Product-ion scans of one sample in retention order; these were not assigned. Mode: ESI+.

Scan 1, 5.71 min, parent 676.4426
Masse 172.0804 Int. 4
Masse 192.8148 Int. 5
Masse 217.1617 Int. 4
Masse 229.1542 Int. 4
Masse 254.0081 Int. 4
Masse 265.9705 Int. 4
Masse 271.9435 Int. 6
Masse 273.1591 Int. 5
Masse 288.1484 Int. 5
Masse 296.1663 Int. 4
Masse 354.1770 Int. 5
Masse 361.1855 Int. 6
Masse 377.2696 Int. 5
Masse 381.1452 Int. 4
Masse 381.2812 Int. 4
Masse 396.2263 Int. 5
Masse 470.6943 Int. 4
Masse 578.7303 Int. 6
Masse 595.2206 Int. 5
Masse 612.7307 Int. 5
Masse 674.4052 Int. 8
Masse 676.4388 Int. 100

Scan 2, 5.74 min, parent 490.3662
Masse 87.0657 Int. 6
Masse 147.1172 Int. 5
Masse 183.1207 Int. 5
Masse 210.1499 Int. 11
Masse 211.1503 Int. 11
Masse 222.1849 Int. 6
Masse 250.1797 Int. 56
Masse 250.2186 Int. 5
Masse 251.1808 Int. 12
Masse 340.1344 Int. 5
Masse 353.7013 Int. 5
Masse 363.2602 Int. 11
Masse 364.2565 Int. 5
Masse 365.1541 Int. 9
Masse 374.2217 Int. 6
Masse 377.2797 Int. 10
Masse 396.1878 Int. 7
Masse 396.3819 Int. 6
Masse 424.1778 Int. 8
Masse 425.1909 Int. 6
Masse 469.7396 Int. 6
Masse 490.3630 Int. 100

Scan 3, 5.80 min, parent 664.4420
Masse 140.0609 Int. 6
Masse 166.1280 Int. 5
Masse 172.0256 Int. 5
Masse 197.0803 Int. 6
Masse 200.9605 Int. 6
Masse 210.1485 Int. 5
Masse 222.1852 Int. 17
Masse 224.1922 Int. 5
Masse 226.9550 Int. 5
Masse 250.1807 Int. 100
Masse 251.1845 Int. 8
Masse 274.1765 Int. 5
Masse 349.2314 Int. 5
Masse 363.2654 Int. 61
Masse 363.4206 Int. 6
Masse 364.2696 Int. 15
Masse 377.2795 Int. 23
Masse 490.3643 Int. 71
Masse 491.3665 Int. 8
Masse 538.2682 Int. 5
Masse 651.4496 Int. 7
Masse 664.4440 Int. 14

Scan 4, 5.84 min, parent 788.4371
Masse 122.0931 Int. 9
Masse 134.8529 Int. 9
Masse 226.9522 Int. 13
Masse 285.1223 Int. 13
Masse 294.9421 Int. 8
Masse 313.2679 Int. 8
Masse 331.1320 Int. 10
Masse 391.2198 Int. 8
Masse 392.3070 Int. 8
Masse 420.2268 Int. 8
Masse 448.8878 Int. 8
Masse 451.2735 Int. 10
Masse 468.1196 Int. 8
Masse 499.1210 Int. 9
Masse 515.8755 Int. 8
Masse 547.1187 Int. 8
Masse 571.7844 Int. 10
Masse 637.0627 Int. 10
Masse 725.7404 Int. 8
Masse 725.9656 Int. 9
Masse 731.4079 Int. 8
Masse 788.4365 Int. 100

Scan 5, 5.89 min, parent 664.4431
Masse 100.1127 Int. 3
Masse 162.0894 Int. 2
Masse 179.1031 Int. 3
Masse 218.1541 Int. 2
Masse 236.1981 Int. 3
Masse 241.1552 Int. 2
Masse 264.1951 Int. 31
Masse 265.2027 Int. 4
Masse 282.9053 Int. 3
Masse 304.2108 Int. 2
Masse 377.2390 Int. 2
Masse 377.2795 Int. 18
Masse 378.2840 Int. 5
Masse 394.0988 Int. 2
Masse 413.2413 Int. 4
Masse 458.3372 Int. 5
Masse 461.8882 Int. 2
Masse 490.3653 Int. 12
Masse 651.4403 Int. 3
Masse 656.6161 Int. 2
Masse 662.4208 Int. 4
Masse 664.4384 Int. 100

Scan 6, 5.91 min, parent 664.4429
Masse 100.1110 Int. 1
Masse 228.0197 Int. 2
Masse 236.2030 Int. 2
Masse 244.1360 Int. 2
Masse 250.1823 Int. 2
Masse 251.1357 Int. 2
Masse 264.1951 Int. 27
Masse 265.2009 Int. 3
Masse 377.2798 Int. 32
Masse 378.2845 Int. 5
Masse 382.2088 Int. 2
Masse 397.2317 Int. 2
Masse 413.2518 Int. 2
Masse 433.2230 Int. 1
Masse 458.3350 Int. 2
Masse 459.3351 Int. 2
Masse 490.3636 Int. 19
Masse 575.1925 Int. 2
Masse 614.2637 Int. 2
Masse 627.2303 Int. 2
Masse 639.8843 Int. 2
Masse 664.4391 Int. 100

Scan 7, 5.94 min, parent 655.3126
Masse 109.1021 Int. 6
Masse 110.1032 Int. 5
Masse 137.0965 Int. 13
Masse 138.1018 Int. 4
Masse 144.0794 Int. 4
Masse 222.1850 Int. 17
Masse 223.1912 Int. 4
Masse 244.1267 Int. 4
Masse 247.8068 Int. 4
Masse 250.1807 Int. 100
Masse 251.1834 Int. 15
Masse 252.1823 Int. 11
Masse 363.2646 Int. 44
Masse 364.2705 Int. 8
Masse 365.2676 Int. 4
Masse 406.2081 Int. 5
Masse 452.1453 Int. 3
Masse 476.3491 Int. 24
Masse 477.3526 Int. 8
Masse 478.3567 Int. 6
Masse 479.9364 Int. 4
Masse 655.3054 Int. 12

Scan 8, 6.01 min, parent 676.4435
Masse 158.9577 Int. 1
Masse 238.0022 Int. 1
Masse 241.1412 Int. 1
Masse 244.1857 Int. 1
Masse 245.1602 Int. 1
Masse 264.1300 Int. 1
Masse 272.1657 Int. 1
Masse 290.1707 Int. 1
Masse 347.2148 Int. 1
Masse 348.2019 Int. 1
Masse 383.2151 Int. 1
Masse 416.2820 Int. 1
Masse 427.2693 Int. 4
Masse 428.2646 Int. 1
Masse 440.9080 Int. 1
Masse 496.2774 Int. 1
Masse 530.3967 Int. 1
Masse 658.8622 Int. 1
Masse 673.2646 Int. 1
Masse 673.4255 Int. 1
Masse 674.3245 Int. 1
Masse 676.4417 Int. 100

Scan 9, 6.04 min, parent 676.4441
Masse 137.0970 Int. 1
Masse 193.0925 Int. 1
Masse 272.1602 Int. 1
Masse 283.1413 Int. 1
Masse 314.1861 Int. 1
Masse 325.1474 Int. 1
Masse 346.7066 Int. 1
Masse 363.2685 Int. 1
Masse 396.2187 Int. 1
Masse 403.2567 Int. 1
Masse 427.2715 Int. 3
Masse 428.2723 Int. 1
Masse 513.3110 Int. 1
Masse 524.1126 Int. 1
Masse 529.3680 Int. 1
Masse 578.8494 Int. 1
Masse 590.3696 Int. 1
Masse 658.7340 Int. 1
Masse 673.4358 Int. 1
Masse 673.5275 Int. 1
Masse 674.4408 Int. 1
Masse 676.4401 Int. 100

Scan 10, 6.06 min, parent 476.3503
Masse 74.0316 Int. 7
Masse 137.0946 Int. 16
Masse 146.0906 Int. 7
Masse 196.1352 Int. 19
Masse 222.1864 Int. 32
Masse 234.9356 Int. 6
Masse 248.1734 Int. 7
Masse 250.0802 Int. 7
Masse 250.1802 Int. 100
Masse 251.1842 Int. 33
Masse 252.1920 Int. 11
Masse 273.1591 Int. 7
Masse 363.2668 Int. 32
Masse 375.8521 Int. 7
Masse 433.1526 Int. 7
Masse 437.9337 Int. 8
Masse 441.3218 Int. 7
Masse 441.7609 Int. 7
Masse 474.2087 Int. 7
Masse 474.2892 Int. 7
Masse 474.3277 Int. 10
Masse 476.3484 Int. 98

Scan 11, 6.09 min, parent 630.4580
Masse 191.1217 Int. 8
Masse 217.0532 Int. 8
Masse 217.1558 Int. 10
Masse 220.9231 Int. 8
Masse 235.1339 Int. 10
Masse 291.9139 Int. 10
Masse 356.9089 Int. 8
Masse 377.1381 Int. 7
Masse 413.1302 Int. 8
Masse 448.9092 Int. 7
Masse 492.2443 Int. 9
Masse 533.6836 Int. 9
Masse 537.3036 Int. 8
Masse 550.8123 Int. 7
Masse 562.0844 Int. 15
Masse 590.2352 Int. 8
Masse 627.3799 Int. 11
Masse 630.4558 Int. 100

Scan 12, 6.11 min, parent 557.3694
Masse 88.9027 Int. 6
Masse 124.0716 Int. 6
Masse 217.1354 Int. 7
Masse 222.1844 Int. 21
Masse 247.1775 Int. 7
Masse 250.1819 Int. 25
Masse 260.1633 Int. 7
Masse 272.1642 Int. 8
Masse 288.9158 Int. 8
Masse 298.1735 Int. 7
Masse 303.2052 Int. 24
Masse 330.8970 Int. 7
Masse 363.2612 Int. 10
Masse 364.2698 Int. 15
Masse 391.0076 Int. 6
Masse 428.8268 Int. 7
Masse 478.8166 Int. 6
Masse 507.7175 Int. 9
Masse 515.6997 Int. 7
Masse 525.3527 Int. 7
Masse 547.6222 Int. 6
Masse 557.3667 Int. 100

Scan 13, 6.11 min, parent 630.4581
Masse 221.0800 Int. 11
Masse 235.1371 Int. 17
Masse 305.8691 Int. 8
Masse 327.1281 Int. 9
Masse 334.2180 Int. 7
Masse 336.8538 Int. 7
Masse 356.8977 Int. 8
Masse 360.9322 Int. 10
Masse 361.0456 Int. 7
Masse 387.2739 Int. 7
Masse 415.2933 Int. 9
Masse 472.3625 Int. 15
Masse 482.7791 Int. 7
Masse 510.3174 Int. 7
Masse 532.3237 Int. 7
Masse 532.3788 Int. 8
Masse 541.8483 Int. 7
Masse 571.3662 Int. 9
Masse 604.8786 Int. 7
Masse 621.1643 Int. 11
Masse 627.3267 Int. 6
Masse 630.4564 Int. 100

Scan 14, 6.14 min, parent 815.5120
Masse 133.9836 Int. 6
Masse 140.0564 Int. 7
Masse 215.0408 Int. 8
Masse 245.1388 Int. 8
Masse 291.2211 Int. 7
Masse 319.1718 Int. 8
Masse 362.1587 Int. 9
Masse 417.8488 Int. 9
Masse 421.2487 Int. 7
Masse 445.2613 Int. 7
Masse 463.2630 Int. 8
Masse 476.3809 Int. 9
Masse 491.0315 Int. 9
Masse 507.7853 Int. 8
Masse 541.3255 Int. 7
Masse 541.9601 Int. 7
Masse 618.7021 Int. 8
Masse 631.4852 Int. 7
Masse 704.3746 Int. 8
Masse 723.8344 Int. 7
Masse 728.2479 Int. 7
Masse 815.5132 Int. 100

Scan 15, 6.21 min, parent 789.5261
Masse 145.0223 Int. 11
Masse 243.9497 Int. 8
Masse 251.1833 Int. 9
Masse 288.9194 Int. 10
Masse 296.9549 Int. 9
Masse 301.1876 Int. 9
Masse 391.9018 Int. 10
Masse 413.0214 Int. 8
Masse 451.9129 Int. 9
Masse 471.0532 Int. 8
Masse 572.3137 Int. 7
Masse 589.8678 Int. 8
Masse 615.7302 Int. 9
Masse 645.5311 Int. 9
Masse 648.1733 Int. 8
Masse 685.4506 Int. 10
Masse 691.3460 Int. 10
Masse 713.8185 Int. 8
Masse 716.2240 Int. 9
Masse 716.7727 Int. 10
Masse 786.3568 Int. 7
Masse 789.5265 Int. 100

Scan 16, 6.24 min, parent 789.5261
Masse 218.9137 Int. 9
Masse 281.9457 Int. 9
Masse 283.1500 Int. 9
Masse 385.2205 Int. 10
Masse 385.2479 Int. 9
Masse 432.7139 Int. 9
Masse 442.2047 Int. 9
Masse 498.3394 Int. 9
Masse 524.2136 Int. 9
Masse 540.0663 Int. 9
Masse 668.4246 Int. 9
Masse 672.2635 Int. 10
Masse 685.7421 Int. 11
Masse 687.2074 Int. 10
Masse 704.2473 Int. 9
Masse 718.7239 Int. 11
Masse 751.3507 Int. 9
Masse 781.2489 Int. 9
Masse 785.5002 Int. 11
Masse 786.5057 Int. 11
Masse 787.8101 Int. 9
Masse 789.5270 Int. 100

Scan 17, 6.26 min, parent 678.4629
Masse 143.0850 Int. 4
Masse 174.0730 Int. 3
Masse 221.1363 Int. 7
Masse 222.1883 Int. 4
Masse 290.0537 Int. 3
Masse 291.2241 Int. 4
Masse 315.1945 Int. 4
Masse 336.9452 Int. 3
Masse 344.1584 Int. 3
Masse 349.1164 Int. 3
Masse 371.1573 Int. 4
Masse 388.9796 Int. 3
Masse 418.2921 Int. 4
Masse 428.2995 Int. 4
Masse 448.3152 Int. 4
Masse 473.1373 Int. 3
Masse 477.1719 Int. 4
Masse 591.2508 Int. 3
Masse 662.4556 Int. 4
Masse 674.4171 Int. 3
Masse 676.4427 Int. 49
Masse 678.4584 Int. 100

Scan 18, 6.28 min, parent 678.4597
Masse 221.1378 Int. 1
Masse 236.9962 Int. 1
Masse 253.1868 Int. 1
Masse 314.1847 Int. 1
Masse 317.2260 Int. 1
Masse 345.2521 Int. 1
Masse 387.2607 Int. 1
Masse 396.9886 Int. 1
Masse 418.3082 Int. 2
Masse 427.2754 Int. 3
Masse 428.2760 Int. 1
Masse 467.5733 Int. 1
Masse 473.3492 Int. 1
Masse 490.5900 Int. 1
Masse 541.2878 Int. 1
Masse 646.6384 Int. 1
Masse 657.2943 Int. 1
Masse 661.4430 Int. 1
Masse 675.4613 Int. 1
Masse 676.3641 Int. 1
Masse 676.4386 Int. 11
Masse 678.4562 Int. 100

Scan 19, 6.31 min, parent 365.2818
Masse 131.9427 Int. 9
Masse 180.0765 Int. 9
Masse 203.0820 Int. 11
Masse 215.0404 Int. 9
Masse 237.1860 Int. 9
Masse 239.0840 Int. 10
Masse 242.1125 Int. 10
Masse 249.1273 Int. 14
Masse 251.1891 Int. 10
Masse 252.1553 Int. 10
Masse 252.1973 Int. 42
Masse 253.2013 Int. 16
Masse 257.1510 Int. 9
Masse 282.8995 Int. 11
Masse 304.1760 Int. 9
Masse 313.9128 Int. 9
Masse 315.1694 Int. 10
Masse 347.7116 Int. 100
Masse 348.2126 Int. 12
Masse 349.7297 Int. 12
Masse 363.7162 Int. 10
Masse 365.2766 Int. 64

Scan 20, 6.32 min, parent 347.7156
Masse 155.0647 Int. 12
Masse 189.0717 Int. 6
Masse 196.1062 Int. 6
Masse 209.0903 Int. 7
Masse 213.1039 Int. 7
Masse 223.0907 Int. 6
Masse 225.1227 Int. 7
Masse 228.1218 Int. 7
Masse 235.1032 Int. 6
Masse 238.0757 Int. 6
Masse 242.1156 Int. 6
Masse 252.1521 Int. 7
Masse 256.1263 Int. 6
Masse 260.1759 Int. 8
Masse 266.1585 Int. 7
Masse 274.1334 Int. 8
Masse 283.1831 Int. 7
Masse 294.6768 Int. 6
Masse 318.6699 Int. 7
Masse 321.1832 Int. 7
Masse 322.1902 Int. 6
Masse 347.7126 Int. 100

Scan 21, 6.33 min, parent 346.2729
Masse 134.0958 Int. 29
Masse 160.0862 Int. 20
Masse 162.9418 Int. 17
Masse 170.0732 Int. 21
Masse 187.0765 Int. 20
Masse 200.0782 Int. 18
Masse 203.1075 Int. 17
Masse 204.1356 Int. 18
Masse 209.1364 Int. 18
Masse 216.0982 Int. 21
Masse 222.0485 Int. 17
Masse 233.1208 Int. 19
Masse 234.0699 Int. 18
Masse 236.1297 Int. 19
Masse 271.1266 Int. 20
Masse 281.0938 Int. 19
Masse 289.1490 Int. 18
Masse 290.0703 Int. 22
Masse 290.1642 Int. 21
Masse 301.1636 Int. 19
Masse 305.1678 Int. 18
Masse 346.2698 Int. 100

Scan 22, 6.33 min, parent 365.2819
Masse 173.0188 Int. 3
Masse 221.1154 Int. 3
Masse 222.1168 Int. 3
Masse 224.1990 Int. 6
Masse 237.1523 Int. 3
Masse 243.1061 Int. 3
Masse 252.1957 Int. 55
Masse 253.1989 Int. 7
Masse 254.2042 Int. 4
Masse 262.1508 Int. 4
Masse 340.7231 Int. 4
Masse 347.0218 Int. 2
Masse 347.7134 Int. 100
Masse 347.7896 Int. 3
Masse 348.2149 Int. 20
Masse 349.7339 Int. 5
Masse 350.2187 Int. 5
Masse 350.7320 Int. 3
Masse 356.7286 Int. 3
Masse 363.2382 Int. 3
Masse 363.7173 Int. 4
Masse 365.2798 Int. 70

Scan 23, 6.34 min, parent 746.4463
Masse 193.1216 Int. 5
Masse 247.0458 Int. 5
Masse 250.1871 Int. 5
Masse 340.1490 Int. 4
Masse 419.1998 Int. 4
Masse 472.3492 Int. 6
Masse 478.0935 Int. 5
Masse 640.7956 Int. 4
Masse 646.1572 Int. 5
Masse 672.7014 Int. 4
Masse 677.4692 Int. 5
Masse 678.4540 Int. 100
Masse 678.5679 Int. 4
Masse 679.4586 Int. 43
Masse 680.4715 Int. 12
Masse 681.4584 Int. 7
Masse 696.4247 Int. 4
Masse 700.4520 Int. 10
Masse 701.0336 Int. 5
Masse 701.4307 Int. 7
Masse 717.4431 Int. 5
Masse 744.4266 Int. 7

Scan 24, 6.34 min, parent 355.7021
Masse 87.9687 Int. 7
Masse 142.9753 Int. 11
Masse 165.9919 Int. 7
Masse 172.0072 Int. 7
Masse 196.1305 Int. 15
Masse 208.0987 Int. 8
Masse 225.1048 Int. 7
Masse 227.0638 Int. 7
Masse 229.0576 Int. 10
Masse 233.0327 Int. 15
Masse 249.9731 Int. 9
Masse 252.2007 Int. 10
Masse 253.1898 Int. 8
Masse 283.1765 Int. 8
Masse 289.0611 Int. 8
Masse 297.0916 Int. 8
Masse 299.1156 Int. 11
Masse 305.0688 Int. 11
Masse 343.2282 Int. 7
Masse 352.2690 Int. 7
Masse 353.6937 Int. 8
Masse 355.7010 Int. 100

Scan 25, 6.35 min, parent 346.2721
Masse 134.0521 Int. 51
Masse 134.0939 Int. 69
Masse 149.0620 Int. 65
Masse 179.0418 Int. 50
Masse 195.0952 Int. 61
Masse 196.1286 Int. 75
Masse 197.1193 Int. 77
Masse 214.1127 Int. 52
Masse 221.1447 Int. 54
Masse 224.2069 Int. 50
Masse 242.1167 Int. 57
Masse 266.1650 Int. 57
Masse 275.1692 Int. 55
Masse 276.1770 Int. 53
Masse 287.1693 Int. 56
Masse 288.0941 Int. 54
Masse 290.1599 Int. 61
Masse 299.1040 Int. 73
Masse 322.1363 Int. 54
Masse 341.2180 Int. 52
Masse 344.2171 Int. 56
Masse 346.2713 Int. 100

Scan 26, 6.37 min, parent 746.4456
Masse 129.9886 Int. 4
Masse 225.1587 Int. 4
Masse 276.9483 Int. 4
Masse 415.7475 Int. 5
Masse 424.9489 Int. 5
Masse 426.2052 Int. 4
Masse 428.2580 Int. 4
Masse 430.2992 Int. 4
Masse 472.3479 Int. 4
Masse 485.3493 Int. 5
Masse 549.3139 Int. 4
Masse 563.8978 Int. 4
Masse 678.4530 Int. 100
Masse 679.3720 Int. 4
Masse 679.4578 Int. 52
Masse 679.6210 Int. 5
Masse 680.4659 Int. 14
Masse 681.5577 Int. 4
Masse 700.4230 Int. 7
Masse 701.4426 Int. 4
Masse 740.4302 Int. 5
Masse 744.4427 Int. 4

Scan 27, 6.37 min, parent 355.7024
Masse 153.9615 Int. 6
Masse 158.0506 Int. 6
Masse 177.1163 Int. 5
Masse 181.1064 Int. 5
Masse 182.0396 Int. 6
Masse 196.1259 Int. 7
Masse 210.1451 Int. 6
Masse 231.0683 Int. 6
Masse 233.0403 Int. 5
Masse 234.0365 Int. 6
Masse 235.0408 Int. 9
Masse 236.1084 Int. 6
Masse 240.1625 Int. 5
Masse 252.1947 Int. 5
Masse 288.9182 Int. 5
Masse 300.1445 Int. 6
Masse 301.0948 Int. 9
Masse 322.3115 Int. 5
Masse 326.1604 Int. 5
Masse 348.2130 Int. 5
Masse 353.1625 Int. 5
Masse 355.7007 Int. 100

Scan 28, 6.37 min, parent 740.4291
Masse 158.9652 Int. 7
Masse 250.1809 Int. 8
Masse 287.1357 Int. 7
Masse 321.1946 Int. 7
Masse 322.1900 Int. 6
Masse 339.1515 Int. 7
Masse 375.0847 Int. 6
Masse 390.6848 Int. 7
Masse 416.7383 Int. 8
Masse 547.3617 Int. 9
Masse 551.3152 Int. 7
Masse 611.3784 Int. 7
Masse 676.4116 Int. 7
Masse 678.4583 Int. 14
Masse 679.4606 Int. 17
Masse 680.4553 Int. 7
Masse 694.2159 Int. 7
Masse 694.4190 Int. 100
Masse 695.4220 Int. 34
Masse 711.3950 Int. 7
Masse 737.4948 Int. 7
Masse 740.4282 Int. 41

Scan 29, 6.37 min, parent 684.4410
Masse 222.1317 Int. 4
Masse 222.1894 Int. 5
Masse 250.1829 Int. 8
Masse 252.1939 Int. 16
Masse 354.7014 Int. 5
Masse 355.1951 Int. 4
Masse 355.6964 Int. 19
Masse 356.2025 Int. 16
Masse 356.7035 Int. 6
Masse 357.6884 Int. 5
Masse 365.2826 Int. 7
Masse 387.2620 Int. 4
Masse 478.3589 Int. 7
Masse 479.3763 Int. 4
Masse 549.3093 Int. 4
Masse 593.8666 Int. 5
Masse 680.4611 Int. 100
Masse 680.5612 Int. 6
Masse 681.4610 Int. 57
Masse 682.4722 Int. 15
Masse 682.9145 Int. 4
Masse 684.4362 Int. 11

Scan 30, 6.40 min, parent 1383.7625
Masse 252.1943 Int. 2
Masse 678.4558 Int. 100
Masse 679.4571 Int. 41
Masse 680.4601 Int. 7
Masse 681.4664 Int. 3
Masse 726.2919 Int. 7
Masse 727.2937 Int. 6
Masse 728.2870 Int. 13
Masse 729.2996 Int. 5
Masse 730.2774 Int. 6

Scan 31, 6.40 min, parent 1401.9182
Masse 381.1802 Int. 4
Masse 559.4781 Int. 4
Masse 678.4573 Int. 100
Masse 679.4572 Int. 42
Masse 680.4551 Int. 13
Masse 694.4174 Int. 15
Masse 695.4286 Int. 11
Masse 700.4372 Int. 11
Masse 701.4280 Int. 4
Masse 740.4284 Int. 12
Masse 741.4291 Int. 10
Masse 742.4246 Int. 4
Masse 742.5168 Int. 4
Masse 743.4252 Int. 4
Masse 744.4129 Int. 7
Masse 744.5682 Int. 4
Masse 745.4319 Int. 7
Masse 746.4394 Int. 42
Masse 747.4518 Int. 20
Masse 748.4468 Int. 7
Masse 749.4355 Int. 5
Masse 757.4267 Int. 4

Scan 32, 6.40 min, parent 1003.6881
Masse 347.7216 Int. 7
Masse 347.7676 Int. 5
Masse 359.7345 Int. 6
Masse 365.2783 Int. 4
Masse 603.5771 Int. 5
Masse 668.4448 Int. 6
Masse 675.4455 Int. 100
Masse 675.7819 Int. 5
Masse 675.9481 Int. 58
Masse 676.4523 Int. 54
Masse 676.5427 Int. 4
Masse 676.9500 Int. 14
Masse 677.4439 Int. 8
Masse 677.9515 Int. 4
Masse 678.4512 Int. 23
Masse 678.9513 Int. 5
Masse 679.4624 Int. 15
Masse 680.4443 Int. 5
Masse 695.4332 Int. 5
Masse 751.2630 Int. 4
Masse 824.5728 Int. 6
Masse 960.3429 Int. 6

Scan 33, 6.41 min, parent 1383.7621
Masse 226.9634 Int. 4
Masse 365.2631 Int. 3
Masse 436.8553 Int. 3
Masse 637.2241 Int. 3
Masse 668.7845 Int. 3
Masse 673.5229 Int. 4
Masse 678.4555 Int. 100
Masse 679.4543 Int. 45
Masse 680.4643 Int. 17
Masse 681.4644 Int. 3
Masse 694.4431 Int. 5
Masse 695.4227 Int. 3
Masse 706.2872 Int. 4
Masse 710.4082 Int. 4
Masse 726.2906 Int. 15
Masse 726.4199 Int. 4
Masse 727.2951 Int. 11
Masse 727.3806 Int. 3
Masse 728.2878 Int. 21
Masse 729.2932 Int. 8
Masse 730.2872 Int. 8
Masse 829.2200 Int. 3

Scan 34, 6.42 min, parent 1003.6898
Masse 347.7157 Int. 7
Masse 348.2257 Int. 7
Masse 350.7298 Int. 8
Masse 421.0562 Int. 7
Masse 548.0646 Int. 6
Masse 609.2969 Int. 8
Masse 657.4990 Int. 6
Masse 674.9390 Int. 8
Masse 675.4464 Int. 76
Masse 675.9520 Int. 100
Masse 676.4504 Int. 21
Masse 676.9501 Int. 6
Masse 677.4605 Int. 13
Masse 678.4592 Int. 62
Masse 678.9644 Int. 6
Masse 679.4572 Int. 30
Masse 679.9637 Int. 6
Masse 680.4554 Int. 15
Masse 683.4453 Int. 11
Masse 761.3285 Int. 7
Masse 959.3088 Int. 6
Masse 960.3422 Int. 9

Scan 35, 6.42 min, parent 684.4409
Masse 177.9624 Int. 8
Masse 250.1789 Int. 62
Masse 251.1838 Int. 27
Masse 252.2001 Int. 17
Masse 253.1995 Int. 8
Masse 258.9545 Int. 8
Masse 298.1288 Int. 9
Masse 333.1963 Int. 9
Masse 340.1456 Int. 9
Masse 355.7033 Int. 34
Masse 356.2137 Int. 8
Masse 357.2023 Int. 8
Masse 363.2644 Int. 33
Masse 365.2850 Int. 8
Masse 428.2705 Int. 8
Masse 429.2604 Int. 12
Masse 478.3773 Int. 8
Masse 679.4652 Int. 8
Masse 680.4630 Int. 100
Masse 681.4600 Int. 71
Masse 682.4751 Int. 9
Masse 684.4432 Int. 35

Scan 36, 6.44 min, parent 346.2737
Masse 105.0329 Int. 27
Masse 137.0436 Int. 22
Masse 171.0898 Int. 27
Masse 181.0609 Int. 24
Masse 183.1181 Int. 25
Masse 190.0941 Int. 22
Masse 196.1371 Int. 29
Masse 199.1028 Int. 27
Masse 207.0838 Int. 26
Masse 213.0955 Int. 24
Masse 218.0867 Int. 23
Masse 238.1497 Int. 25
Masse 245.0618 Int. 23
Masse 251.1264 Int. 27
Masse 266.1588 Int. 25
Masse 274.1766 Int. 22
Masse 284.1724 Int. 26
Masse 290.1604 Int. 22
Masse 319.1644 Int. 24
Masse 326.6964 Int. 22
Masse 331.3208 Int. 23
Masse 346.2706 Int. 100

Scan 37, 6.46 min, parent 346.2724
Masse 107.0857 Int. 4
Masse 140.9196 Int. 5
Masse 142.0821 Int. 4
Masse 143.0112 Int. 4
Masse 175.9503 Int. 5
Masse 186.0248 Int. 6
Masse 206.0972 Int. 6
Masse 218.9281 Int. 7
Masse 235.1371 Int. 4
Masse 283.2070 Int. 5
Masse 290.1689 Int. 5
Masse 291.0511 Int. 6
Masse 292.6900 Int. 4
Masse 294.1457 Int. 5
Masse 304.2389 Int. 5
Masse 319.3778 Int. 6
Masse 321.1872 Int. 4
Masse 331.2701 Int. 5
Masse 335.3797 Int. 6
Masse 340.7186 Int. 4
Masse 344.1412 Int. 4
Masse 346.2708 Int. 100

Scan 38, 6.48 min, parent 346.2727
Masse 115.0784 Int. 3
Masse 147.9997 Int. 3
Masse 159.0657 Int. 3
Masse 189.1322 Int. 3
Masse 199.1786 Int. 3
Masse 203.0990 Int. 3
Masse 249.9702 Int. 2
Masse 278.0359 Int. 2
Masse 284.1724 Int. 2
Masse 286.3135 Int. 3
Masse 286.7852 Int. 3
Masse 288.9193 Int. 2
Masse 303.2468 Int. 2
Masse 307.1514 Int. 3
Masse 307.2154 Int. 2
Masse 326.1498 Int. 2
Masse 327.1945 Int. 3
Masse 344.1326 Int. 2
Masse 344.2175 Int. 3
Masse 346.2713 Int. 100

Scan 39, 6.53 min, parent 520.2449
Masse 166.0818 Int. 2
Masse 247.2086 Int. 2
Masse 265.9639 Int. 2
Masse 269.1118 Int. 2
Masse 271.1497 Int. 2
Masse 279.9106 Int. 2
Masse 291.2309 Int. 3
Masse 323.0337 Int. 2
Masse 340.8506 Int. 2
Masse 379.1584 Int. 2
Masse 442.2337 Int. 2
Masse 443.1591 Int. 2
Masse 467.8142 Int. 2
Masse 485.8010 Int. 2
Masse 489.4840 Int. 2
Masse 497.8282 Int. 3
Masse 500.3181 Int. 2
Masse 506.0773 Int. 2
Masse 509.9980 Int. 2
Masse 517.3676 Int. 4
Masse 518.3695 Int. 3
Masse 520.2425 Int. 100

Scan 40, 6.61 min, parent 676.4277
Masse 141.0567 Int. 5
Masse 205.8426 Int. 5
Masse 226.9539 Int. 9
Masse 258.1096 Int. 5
Masse 270.1446 Int. 6
Masse 274.1732 Int. 7
Masse 291.2276 Int. 6
Masse 345.8773 Int. 6
Masse 418.3000 Int. 7
Masse 437.1924 Int. 5
Masse 471.3336 Int. 6
Masse 473.3449 Int. 5
Masse 479.2739 Int. 6
Masse 491.7942 Int. 7
Masse 493.9106 Int. 7
Masse 508.3051 Int. 6
Masse 539.7516 Int. 6
Masse 585.9103 Int. 6
Masse 588.4181 Int. 5
Masse 631.2345 Int. 6
Masse 671.9072 Int. 6
Masse 676.4302 Int. 100

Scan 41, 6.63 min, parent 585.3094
Masse 159.1183 Int. 5
Masse 201.1073 Int. 5
Masse 221.0534 Int. 6
Masse 246.1428 Int. 9
Masse 278.2051 Int. 5
Masse 297.2359 Int. 4
Masse 301.1639 Int. 4
Masse 345.1337 Int. 6
Masse 349.1980 Int. 6
Masse 372.1418 Int. 4
Masse 403.8065 Int. 4
Masse 415.2567 Int. 6
Masse 417.2098 Int. 6
Masse 417.2505 Int. 5
Masse 418.1795 Int. 8
Masse 439.8555 Int. 6
Masse 483.2558 Int. 5
Masse 499.2770 Int. 4
Masse 551.3356 Int. 5
Masse 568.2638 Int. 4
Masse 583.2972 Int. 5
Masse 585.3079 Int. 100

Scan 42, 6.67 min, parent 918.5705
Masse 174.9933 Int. 12
Masse 180.9592 Int. 14
Masse 201.0509 Int. 15
Masse 226.9538 Int. 33
Masse 334.1816 Int. 16
Masse 465.0550 Int. 12
Masse 473.1632 Int. 16
Masse 474.3328 Int. 18
Masse 509.1357 Int. 17
Masse 654.9195 Int. 12
Masse 675.4150 Int. 13
Masse 677.9794 Int. 24
Masse 692.8804 Int. 13
Masse 736.7094 Int. 15
Masse 779.7753 Int. 16
Masse 789.9983 Int. 14
Masse 831.7037 Int. 17
Masse 849.3078 Int. 14
Masse 872.3023 Int. 13
Masse 878.8569 Int. 17
Masse 914.9998 Int. 12
Masse 918.5600 Int. 100

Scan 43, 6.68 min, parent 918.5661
Masse 158.9653 Int. 19
Masse 226.0826 Int. 20
Masse 226.9513 Int. 23
Masse 250.9120 Int. 20
Masse 263.1252 Int. 28
Masse 402.9633 Int. 22
Masse 404.1667 Int. 25
Masse 565.9557 Int. 20
Masse 656.2955 Int. 28
Masse 672.8726 Int. 23
Masse 677.9741 Int. 47
Masse 678.0452 Int. 22
Masse 696.6885 Int. 28
Masse 696.9197 Int. 24
Masse 741.4438 Int. 21
Masse 790.0032 Int. 35
Masse 798.3022 Int. 21
Masse 807.7491 Int. 22
Masse 819.7169 Int. 30
Masse 852.2628 Int. 26
Masse 892.7593 Int. 23
Masse 918.5629 Int. 100

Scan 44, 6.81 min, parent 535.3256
Masse 184.0781 Int. 6
Masse 220.8877 Int. 6
Masse 232.1223 Int. 5
Masse 242.1189 Int. 5
Masse 347.9866 Int. 7
Masse 357.1534 Int. 5
Masse 364.8828 Int. 10
Masse 371.3053 Int. 8
Masse 466.8978 Int. 5
Masse 492.0501 Int. 6
Masse 494.2467 Int. 8
Masse 517.3370 Int. 5
Masse 519.4259 Int. 5
Masse 532.3975 Int. 5
Masse 535.3232 Int. 100

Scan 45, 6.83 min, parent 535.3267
Masse 154.0676 Int. 6
Masse 158.9601 Int. 5
Masse 173.0764 Int. 6
Masse 184.0699 Int. 5
Masse 186.0436 Int. 7
Masse 197.0802 Int. 5
Masse 213.0720 Int. 6
Masse 285.1459 Int. 7
Masse 306.1683 Int. 5
Masse 334.8656 Int. 7
Masse 400.8999 Int. 7
Masse 401.1231 Int. 6
Masse 423.2232 Int. 6
Masse 451.9503 Int. 6
Masse 463.9821 Int. 5
Masse 472.2800 Int. 5
Masse 476.3110 Int. 6
Masse 483.4174 Int. 5
Masse 491.3084 Int. 5
Masse 491.8512 Int. 5
Masse 532.3823 Int. 7
Masse 535.3223 Int. 100

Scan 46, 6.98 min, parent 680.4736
Masse 128.9561 Int. 9
Masse 141.0638 Int. 5
Masse 155.0253 Int. 6
Masse 158.9717 Int. 6
Masse 185.1653 Int. 5
Masse 222.1379 Int. 4
Masse 224.1387 Int. 6
Masse 236.9473 Int. 5
Masse 317.0984 Int. 5
Masse 366.1958 Int. 5
Masse 368.1789 Int. 5
Masse 377.2814 Int. 4
Masse 406.9363 Int. 4
Masse 420.3402 Int. 5
Masse 499.8423 Int. 6
Masse 530.8510 Int. 5
Masse 661.4694 Int. 6
Masse 676.3723 Int. 6
Masse 676.4526 Int. 6
Masse 677.4449 Int. 10
Masse 678.7295 Int. 5
Masse 680.4709 Int. 100

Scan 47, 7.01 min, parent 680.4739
Masse 105.0748 Int. 3
Masse 173.0977 Int. 4
Masse 197.1364 Int. 3
Masse 217.1121 Int. 4
Masse 226.9462 Int. 6
Masse 274.1735 Int. 3
Masse 275.0079 Int. 3
Masse 292.9081 Int. 3
Masse 342.1935 Int. 3
Masse 392.3156 Int. 3
Masse 427.2701 Int. 4
Masse 428.2764 Int. 3
Masse 453.2170 Int. 3
Masse 543.1142 Int. 4
Masse 593.9249 Int. 3
Masse 661.2815 Int. 3
Masse 676.4399 Int. 6
Masse 677.4421 Int. 6
Masse 677.4948 Int. 5
Masse 677.7812 Int. 3
Masse 678.4689 Int. 5
Masse 680.4720 Int. 100

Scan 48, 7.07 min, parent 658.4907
Masse 86.0934 Int. 7
Masse 121.1647 Int. 9
Masse 134.0982 Int. 7
Masse 164.9551 Int. 9
Masse 222.1859 Int. 9
Masse 254.2107 Int. 100
Masse 254.2677 Int. 10
Masse 255.2160 Int. 14
Masse 283.2937 Int. 10
Masse 286.9838 Int. 8
Masse 335.2554 Int. 7
Masse 363.2555 Int. 7
Masse 367.2945 Int. 61
Masse 368.2955 Int. 19
Masse 375.0845 Int. 8
Masse 476.3709 Int. 7
Masse 480.3795 Int. 26
Masse 481.3764 Int. 18
Masse 482.3831 Int. 13
Masse 514.7460 Int. 7
Masse 641.4660 Int. 12
Masse 643.4686 Int. 7

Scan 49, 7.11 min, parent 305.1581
Masse 93.0178 Int. 7
Masse 126.9503 Int. 8
Masse 126.9794 Int. 9
Masse 138.1761 Int. 9
Masse 150.9709 Int. 8
Masse 161.1358 Int. 7
Masse 168.0835 Int. 12
Masse 184.1918 Int. 9
Masse 220.9309 Int. 8
Masse 223.1150 Int. 7
Masse 262.8284 Int. 7
Masse 292.9081 Int. 7
Masse 293.9002 Int. 7
Masse 302.1244 Int. 8
Masse 303.1053 Int. 17
Masse 305.1590 Int. 100

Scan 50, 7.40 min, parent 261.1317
Masse 141.0969 Int. 6
Masse 180.9459 Int. 5
Masse 180.9941 Int. 5
Masse 202.9122 Int. 6
Masse 240.0949 Int. 7
Masse 242.2585 Int. 7
Masse 259.0828 Int. 5
Masse 259.2141 Int. 8
Masse 259.2849 Int. 7
Masse 261.1306 Int. 100

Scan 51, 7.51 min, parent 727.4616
Masse 226.9555 Int. 4
Masse 253.0758 Int. 4
Masse 288.9156 Int. 4
Masse 311.9202 Int. 4
Masse 349.1494 Int. 4
Masse 363.0258 Int. 4
Masse 364.0694 Int. 4
Masse 374.3049 Int. 100
Masse 375.3035 Int. 23
Masse 376.3097 Int. 6
Masse 377.3119 Int. 5
Masse 378.3370 Int. 5
Masse 397.2302 Int. 4
Masse 424.9036 Int. 4
Masse 429.0572 Int. 4
Masse 445.8234 Int. 5
Masse 469.3209 Int. 4
Masse 477.3279 Int. 4
Masse 618.7504 Int. 4
Masse 659.3881 Int. 5
Masse 725.4332 Int. 4
Masse 727.4562 Int. 20

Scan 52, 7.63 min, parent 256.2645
Masse 59.8921 Int. 2
Masse 102.0900 Int. 2
Masse 103.0747 Int. 3
Masse 121.1002 Int. 2
Masse 125.0912 Int. 2
Masse 141.0920 Int. 2
Masse 165.0190 Int. 2
Masse 189.0874 Int. 4
Masse 197.1249 Int. 3
Masse 207.1723 Int. 2
Masse 213.0720 Int. 2
Masse 231.1377 Int. 2
Masse 238.2478 Int. 2
Masse 239.1595 Int. 2
Masse 242.0444 Int. 2
Masse 253.0663 Int. 2
Masse 256.2639 Int. 100

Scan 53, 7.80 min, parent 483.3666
Masse 140.0515 Int. 16
Masse 226.9512 Int. 6
Masse 254.2879 Int. 7
Masse 276.1641 Int. 8
Masse 278.9028 Int. 8
Masse 279.9108 Int. 6
Masse 285.0520 Int. 6
Masse 288.9219 Int. 6
Masse 317.0626 Int. 8
Masse 328.0468 Int. 6
Masse 346.8664 Int. 6
Masse 391.8070 Int. 6
Masse 408.2742 Int. 7
Masse 418.8865 Int. 6
Masse 435.3758 Int. 6
Masse 441.0544 Int. 8
Masse 447.7758 Int. 9
Masse 465.4327 Int. 6
Masse 471.7486 Int. 9
Masse 481.2597 Int. 47
Masse 481.5555 Int. 6
Masse 483.3638 Int. 100

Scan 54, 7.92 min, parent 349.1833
Masse 133.0862 Int. 8
Masse 209.2057 Int. 10
Masse 218.9310 Int. 13
Masse 242.8938 Int. 10
Masse 262.0479 Int. 7
Masse 280.8934 Int. 8
Masse 292.8431 Int. 10
Masse 295.0748 Int. 9
Masse 301.0811 Int. 8
Masse 304.2562 Int. 9
Masse 309.2092 Int. 5
Masse 317.2756 Int. 8
Masse 329.9781 Int. 8
Masse 331.2375 Int. 9
Masse 346.7033 Int. 9
Masse 347.1381 Int. 8
Masse 347.2021 Int. 8
Masse 347.2406 Int. 6
Masse 349.1833 Int. 100

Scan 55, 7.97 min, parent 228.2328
Masse 95.0849 Int. 17
Masse 121.1035 Int. 6
Masse 128.9516 Int. 7
Masse 130.9686 Int. 6
Masse 131.1076 Int. 10
Masse 140.9716 Int. 9
Masse 143.9568 Int. 7
Masse 145.9305 Int. 8
Masse 147.1149 Int. 8
Masse 160.9514 Int. 6
Masse 162.0085 Int. 7
Masse 176.1189 Int. 5
Masse 186.9582 Int. 14
Masse 226.1395 Int. 6
Masse 228.2334 Int. 100

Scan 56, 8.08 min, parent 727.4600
Masse 129.9887 Int. 5
Masse 143.0873 Int. 5
Masse 217.1266 Int. 5
Masse 226.9512 Int. 11
Masse 374.3028 Int. 6
Masse 375.1736 Int. 4
Masse 376.3181 Int. 100
Masse 377.3219 Int. 27
Masse 388.8540 Int. 5
Masse 404.9312 Int. 4
Masse 414.8352 Int. 4
Masse 426.2918 Int. 5
Masse 457.3061 Int. 5
Masse 514.2410 Int. 5
Masse 516.9434 Int. 5
Masse 566.3347 Int. 4
Masse 598.4737 Int. 5
Masse 628.1382 Int. 5
Masse 644.3682 Int. 4
Masse 715.2545 Int. 6
Masse 725.4720 Int. 5
Masse 727.4581 Int. 39

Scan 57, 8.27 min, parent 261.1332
Masse 128.0760 Int. 6
Masse 142.0179 Int. 6
Masse 157.0738 Int. 6
Masse 163.1503 Int. 5
Masse 178.9566 Int. 6
Masse 183.0695 Int. 5
Masse 195.1237 Int. 5
Masse 204.8899 Int. 6
Masse 205.1207 Int. 6
Masse 257.0937 Int. 5
Masse 258.2790 Int. 5
Masse 259.0834 Int. 4
Masse 259.1401 Int. 6
Masse 259.2794 Int. 12
Masse 261.1310 Int. 100

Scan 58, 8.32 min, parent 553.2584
Masse 119.0837 Int. 4
Masse 157.1261 Int. 5
Masse 201.0930 Int. 4
Masse 216.9168 Int. 5
Masse 226.9492 Int. 8
Masse 233.1907 Int. 6
Masse 324.1183 Int. 6
Masse 371.1555 Int. 6
Masse 374.0984 Int. 5
Masse 376.1105 Int. 5
Masse 390.9246 Int. 8
Masse 418.8901 Int. 5
Masse 419.1805 Int. 6
Masse 421.8485 Int. 5
Masse 483.8068 Int. 5
Masse 509.2294 Int. 7
Masse 510.0202 Int. 6
Masse 527.9836 Int. 6
Masse 528.4913 Int. 5
Masse 534.3594 Int. 6
Masse 551.3492 Int. 10
Masse 553.2593 Int. 100

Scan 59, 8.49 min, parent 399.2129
Masse 132.9851 Int. 2
Masse 141.0188 Int. 3
Masse 169.0704 Int. 2
Masse 260.9375 Int. 2
Masse 262.9313 Int. 2
Masse 280.8705 Int. 2
Masse 281.2475 Int. 2
Masse 283.2604 Int. 3
Masse 307.9192 Int. 2
Masse 311.2810 Int. 2
Masse 327.2073 Int. 2
Masse 330.9150 Int. 2
Masse 331.9223 Int. 3
Masse 334.7966 Int. 3
Masse 343.2248 Int. 2
Masse 354.2970 Int. 2
Masse 362.7038 Int. 2
Masse 385.8612 Int. 2
Masse 396.8418 Int. 2
Masse 397.2344 Int. 3
Masse 397.2424 Int. 5
Masse 399.2112 Int. 100

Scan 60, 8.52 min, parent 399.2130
Masse 128.9560 Int. 3
Masse 129.9841 Int. 4
Masse 156.9890 Int. 3
Masse 157.0838 Int. 3
Masse 262.9281 Int. 3
Masse 265.9541 Int. 3
Masse 283.2637 Int. 3
Masse 292.9077 Int. 3
Masse 293.9509 Int. 3
Masse 298.9539 Int. 3
Masse 307.8667 Int. 5
Masse 323.2268 Int. 3
Masse 344.1988 Int. 4
Masse 361.0984 Int. 3
Masse 362.6772 Int. 4
Masse 368.2512 Int. 3
Masse 379.3250 Int. 3
Masse 382.4518 Int. 4
Masse 396.3225 Int. 3
Masse 397.2423 Int. 3
Masse 397.2945 Int. 3
Masse 399.2104 Int. 100

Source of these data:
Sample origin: Cyanobacteria
Acquired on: maXis
Preparation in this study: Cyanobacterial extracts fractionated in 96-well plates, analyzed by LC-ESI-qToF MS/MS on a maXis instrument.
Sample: method: LC-ESI-qToF MS/MS, maXis
Title: Cyanobacteria
MassIVE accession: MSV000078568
